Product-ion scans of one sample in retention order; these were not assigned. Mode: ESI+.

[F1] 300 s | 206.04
188.071=100.0,149.024=66.7,142.086=86.9

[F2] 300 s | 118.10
89.940=27.9,76.930=12.7,72.938=100.0,71.929=36.9,59.929=11.4,59.074=19.6,58.065=98.1,56.942=5.0,55.934=31.1

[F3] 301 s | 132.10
113.965=14.2,103.950=4.0,90.940=13.1,90.903=100.0,89.937=4.2,77.039=19.3,73.938=11.0,72.936=50.9,71.929=10.5,62.929=17.0,55.934=15.2,51.024=7.9

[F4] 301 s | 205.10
188.075=90.8,158.959=20.9,149.019=50.5,146.058=100.0,145.932=60.0,144.083=19.9,128.065=28.1,118.067=90.4,100.931=8.3,91.055=31.6,77.036=25.4,56.941=6.2,55.933=82.0

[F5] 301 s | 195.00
181.915=20.6,177.162=6.8,177.075=20.3,149.074=100.0,139.109=6.0,136.048=17.8,132.903=11.7,121.081=42.0,121.070=16.8,94.068=14.8

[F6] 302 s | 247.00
128.867=100.0

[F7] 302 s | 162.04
148.960=9.8,144.053=40.1,116.068=38.0,116.056=9.4,102.943=7.5,89.043=5.0,88.079=5.0,73.029=100.0,72.939=4.6,70.065=8.0,57.936=8.6

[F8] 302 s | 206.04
160.093=100.0,132.039=30.3,118.063=85.9,91.053=75.4

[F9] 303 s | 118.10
89.940=16.3,76.933=14.0,72.936=100.0,71.929=23.1,59.929=7.1,59.072=18.5,58.064=91.0,57.935=4.3,55.933=28.9

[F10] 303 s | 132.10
90.903=100.0,89.938=5.8,77.036=6.9,73.937=9.4,72.937=35.5,71.929=7.4,62.930=13.6,55.935=11.6

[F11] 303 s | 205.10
188.074=59.1,187.036=23.6,149.026=100.0,146.062=42.7,143.073=15.5,142.063=30.8,130.922=19.7,130.893=19.7,118.065=56.2,117.068=9.3,115.056=9.2,95.081=16.8,74.022=7.4,71.931=36.6

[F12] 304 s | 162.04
116.069=59.9,102.940=11.6,98.961=5.7,73.027=100.0,70.067=7.3,57.933=9.8

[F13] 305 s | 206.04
147.061=100.0

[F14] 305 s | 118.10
100.940=4.9,89.939=20.7,76.929=19.8,72.936=100.0,71.929=37.3,59.073=19.8,58.065=54.0,57.933=5.8,55.934=18.2

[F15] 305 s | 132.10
113.958=19.8,103.947=4.8,90.937=5.6,90.903=100.0,89.937=12.9,77.042=6.2,77.037=4.7,73.936=11.8,72.937=49.4,71.927=7.0,62.931=16.5,56.937=4.5,55.933=18.5,51.025=4.2

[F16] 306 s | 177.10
159.083=66.9,158.961=53.2,149.014=31.0,135.930=16.1,135.917=26.9,131.085=36.9,117.936=80.6,117.078=59.9,116.927=19.9,115.049=19.8,96.963=61.3,94.899=31.4,91.051=19.8,89.936=21.8,77.041=32.4,72.937=100.0,71.930=45.3,55.933=83.9

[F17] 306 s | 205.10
186.916=39.8,158.963=12.2,145.933=35.2,130.923=100.0,127.048=10.9,118.062=47.5,101.939=19.6,62.979=38.5,55.935=72.6

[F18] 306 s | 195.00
177.087=100.0,159.081=28.2,149.097=48.6,149.075=66.8,135.054=17.3,135.048=28.9,131.085=82.6,129.073=50.9,115.057=16.0,105.068=20.4,95.048=19.4,93.066=19.2,91.060=28.5,91.052=19.0,79.054=33.2,77.038=26.2,55.932=14.9,55.016=14.8

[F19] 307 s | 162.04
148.955=5.1,144.069=5.0,143.969=6.6,134.067=6.4,116.071=33.9,116.052=4.5,105.037=11.3,98.962=4.1,73.028=100.0,70.067=8.2,69.070=4.6,57.933=7.4,51.023=7.4

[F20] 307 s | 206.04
160.965=100.0,118.071=42.8

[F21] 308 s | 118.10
89.942=14.8,76.930=6.3,72.937=100.0,71.930=28.1,59.929=6.0,59.074=25.3,58.951=10.5,58.065=77.8,55.934=17.2

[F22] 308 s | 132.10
113.962=11.2,90.935=7.8,90.903=100.0,89.940=11.6,86.094=5.4,73.938=23.9,72.936=49.2,71.928=5.4,62.929=17.9,55.932=17.0

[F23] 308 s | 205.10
188.063=32.7,146.059=86.4,145.075=43.0,144.089=100.0,130.923=81.7,118.062=51.7,115.055=19.2,97.967=47.1

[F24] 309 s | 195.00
177.095=14.3,177.084=100.0,163.072=75.4,159.085=94.8,149.093=13.1,149.085=52.4,149.074=52.4,117.071=11.6,105.035=33.0,95.050=41.9,91.050=10.2

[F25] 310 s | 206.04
146.053=100.0

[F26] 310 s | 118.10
89.939=20.8,76.929=11.9,72.937=100.0,71.929=38.3,59.929=4.8,59.072=19.2,58.064=76.8,55.935=37.7

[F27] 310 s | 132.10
113.963=14.4,103.957=7.4,90.939=12.0,90.903=100.0,77.036=4.6,73.937=13.8,72.936=52.7,71.933=10.6,62.927=16.2,55.933=21.3

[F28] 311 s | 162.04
144.074=9.2,143.898=4.6,120.952=12.0,116.069=41.7,102.941=7.8,99.971=6.4,73.028=100.0,70.067=6.5

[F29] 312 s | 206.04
189.074=53.5,187.828=53.4,164.909=100.0

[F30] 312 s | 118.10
99.977=5.8,89.940=40.1,76.929=8.9,72.937=100.0,71.928=59.9,59.928=7.3,59.072=21.9,58.064=84.2,57.935=5.5,56.942=7.6,55.934=48.8

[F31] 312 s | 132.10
113.961=7.7,90.938=6.1,90.903=100.0,89.941=4.9,73.937=13.1,72.935=36.0,71.930=8.3,62.928=12.2,55.935=11.2

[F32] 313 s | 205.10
188.067=100.0,159.099=27.9,158.928=55.7,149.021=27.0,146.058=27.4,144.079=39.8,130.062=50.4,123.077=24.5,118.061=72.0,117.936=12.0,117.052=23.9,105.067=45.3

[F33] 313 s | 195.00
177.091=38.7,163.076=74.4,159.077=55.1,149.096=17.8,149.077=53.3,149.062=53.3,136.047=84.9,135.051=50.8,131.088=100.0,121.080=32.0,107.089=30.1,93.063=56.2,91.061=13.9

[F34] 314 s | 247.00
205.924=48.8,205.916=61.0,200.859=24.1,188.103=35.0,187.896=23.3,172.859=44.7,128.873=9.7,115.069=18.2,99.073=16.9,98.067=33.7,85.030=100.0,85.025=31.8

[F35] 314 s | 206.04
147.062=100.0,132.047=47.4

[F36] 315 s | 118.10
89.939=14.5,76.925=8.1,72.936=100.0,71.929=40.1,59.073=19.2,58.065=75.2,57.935=7.1,55.934=31.9

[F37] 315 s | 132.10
118.907=4.4,113.961=13.9,90.945=7.6,90.937=4.3,90.903=100.0,73.938=14.8,72.936=33.0,71.930=12.4,62.930=14.0,55.933=14.8

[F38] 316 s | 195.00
149.133=33.3,149.077=100.0,120.056=10.0,71.926=7.7

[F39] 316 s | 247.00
193.078=31.7,188.099=24.6,187.097=13.4,172.866=6.4,137.964=7.7,117.092=14.1,115.078=7.0,113.967=7.0,108.055=10.2,98.067=25.8,86.032=39.6,85.029=100.0,60.084=5.1,60.079=15.2

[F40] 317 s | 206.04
174.901=88.4,146.897=20.3,73.028=100.0

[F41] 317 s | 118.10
89.940=14.5,76.933=8.7,72.937=100.0,71.929=46.8,59.928=4.5,59.072=16.9,58.065=81.6,57.935=4.4,55.934=26.2

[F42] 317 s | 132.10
113.955=15.5,103.947=4.4,90.903=100.0,89.939=10.2,73.939=7.8,72.937=41.7,71.930=6.5,62.930=11.6,55.934=20.3

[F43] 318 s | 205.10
188.070=100.0,187.106=16.6,149.029=22.3,148.931=22.2,146.061=22.0,145.929=14.7,144.078=21.9,132.081=34.9,118.064=39.6,115.053=13.0,72.937=5.2,70.955=5.1,55.938=31.8

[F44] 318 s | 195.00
177.085=17.1,149.095=47.2,149.079=15.7,149.071=62.9,107.085=100.0

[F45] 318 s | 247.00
218.874=24.0,201.087=46.0,187.910=100.0,128.868=9.2,91.053=23.2,86.031=15.0,85.027=67.3

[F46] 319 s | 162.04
146.094=10.2,144.062=15.3,120.954=14.0,116.073=47.7,102.942=6.5,99.970=9.5,84.961=5.9,73.029=100.0,72.934=7.2,70.066=19.9,57.936=8.9

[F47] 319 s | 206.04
73.028=100.0

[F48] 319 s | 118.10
100.936=4.4,89.939=25.5,76.925=8.7,72.937=100.0,71.929=35.7,59.072=21.6,58.065=78.6,55.933=29.9

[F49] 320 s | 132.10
90.904=100.0,89.936=4.7,73.938=21.3,72.936=33.0,71.930=9.0,62.929=10.5,55.934=18.0

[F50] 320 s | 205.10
188.072=100.0,146.058=30.8,144.078=17.5,142.065=26.1,133.910=16.9,130.930=16.7,130.065=25.0,91.051=45.2

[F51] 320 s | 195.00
149.080=100.0,135.046=31.7,121.077=90.1,121.066=45.1,107.049=14.1,94.067=39.7,93.068=19.8,91.058=19.5,90.902=13.0,81.072=12.3,77.035=24.0

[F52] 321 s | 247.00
228.884=70.5,175.022=61.7,169.078=30.3,115.075=100.0

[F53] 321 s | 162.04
126.967=5.0,116.069=51.3,102.939=9.1,73.028=100.0,70.064=14.9,58.942=13.7

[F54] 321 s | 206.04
59.991=100.0

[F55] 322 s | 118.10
89.940=29.1,76.930=8.7,72.937=100.0,71.927=24.8,59.073=16.9,58.952=8.1,58.065=80.5,57.935=5.8,55.934=27.1

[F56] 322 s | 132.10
113.960=7.4,90.941=8.6,90.903=100.0,86.094=4.8,73.937=6.8,72.936=33.7,71.930=14.8,62.927=14.6,55.935=20.7

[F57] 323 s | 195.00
177.093=40.9,177.087=54.5,177.068=13.6,163.079=78.4,159.081=12.9,149.095=100.0,149.078=43.7,107.051=95.3,79.055=45.5,77.037=40.4

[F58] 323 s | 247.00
205.909=75.6,202.871=100.0,201.027=74.6,187.886=72.2,145.094=63.4,124.093=19.5,112.971=74.6

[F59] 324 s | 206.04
146.900=100.0

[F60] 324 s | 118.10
89.939=23.7,76.929=11.9,72.936=100.0,71.929=43.0,59.928=10.7,59.072=12.6,58.065=77.1,55.934=29.2

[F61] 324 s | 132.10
113.961=9.1,90.941=7.7,90.902=100.0,89.938=8.1,73.939=14.4,72.937=49.3,71.931=10.3,71.927=4.3,62.927=17.9,55.933=17.9

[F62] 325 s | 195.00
163.081=100.0,149.076=31.9,83.047=47.6,65.038=21.1

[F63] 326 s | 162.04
120.957=9.8,116.069=32.6,102.944=8.2,99.966=4.9,84.959=9.0,74.938=5.6,73.028=100.0,70.065=4.1,57.935=5.5

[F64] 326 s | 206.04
162.026=100.0

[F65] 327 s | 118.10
89.942=8.9,76.932=15.1,72.936=100.0,71.929=28.9,59.930=6.3,59.071=31.1,58.065=70.2,55.934=33.9

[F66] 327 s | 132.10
113.963=10.3,90.939=16.6,90.903=100.0,89.940=8.8,73.936=11.8,72.937=33.2,71.929=6.3,62.927=12.1,56.939=8.8,55.934=9.8

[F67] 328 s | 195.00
177.092=62.1,165.065=100.0,163.069=39.7,149.073=76.0,136.049=36.3,107.087=16.1,93.061=45.0

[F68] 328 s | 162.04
144.066=6.7,136.933=4.3,116.072=54.8,102.940=9.4,73.028=100.0,70.067=9.5,63.023=4.4,57.931=4.2

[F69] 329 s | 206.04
187.009=45.2,181.050=100.0,164.901=10.6,163.041=31.6,160.095=62.7,146.897=45.0,146.106=30.0,135.015=38.4,123.082=87.0,95.087=48.3,95.081=16.1,81.071=66.9,81.000=7.4,56.966=6.2

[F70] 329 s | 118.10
89.940=32.6,76.932=14.2,72.936=100.0,71.929=28.7,59.929=8.1,59.072=20.7,58.064=77.0,57.934=11.2,56.944=6.1,55.934=31.0

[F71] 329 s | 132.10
113.966=7.8,113.953=7.4,90.942=8.0,90.902=100.0,89.937=7.5,73.937=14.3,72.935=57.2,71.929=7.6,62.928=14.1,55.934=17.9

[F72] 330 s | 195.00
163.064=100.0,135.081=45.5,121.072=43.1,89.061=36.9,77.038=51.5

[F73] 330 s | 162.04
144.064=6.6,137.993=6.4,116.068=37.6,116.053=5.9,102.943=9.2,82.015=4.9,73.028=100.0,55.937=12.2

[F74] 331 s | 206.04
189.017=13.0,181.053=100.0,161.030=8.0,123.078=33.3,95.087=6.2,81.068=4.3,79.057=11.2

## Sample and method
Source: Mus musculus
Acquired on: ABI Sciex 5600 TripleTOF
This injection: genotype: wild type; material: serum; treatment: untreated control; chromatography: Reversed phase; ACQUITY UPLC BEH C18 (100 x 2.1mm,1.7um)
Title: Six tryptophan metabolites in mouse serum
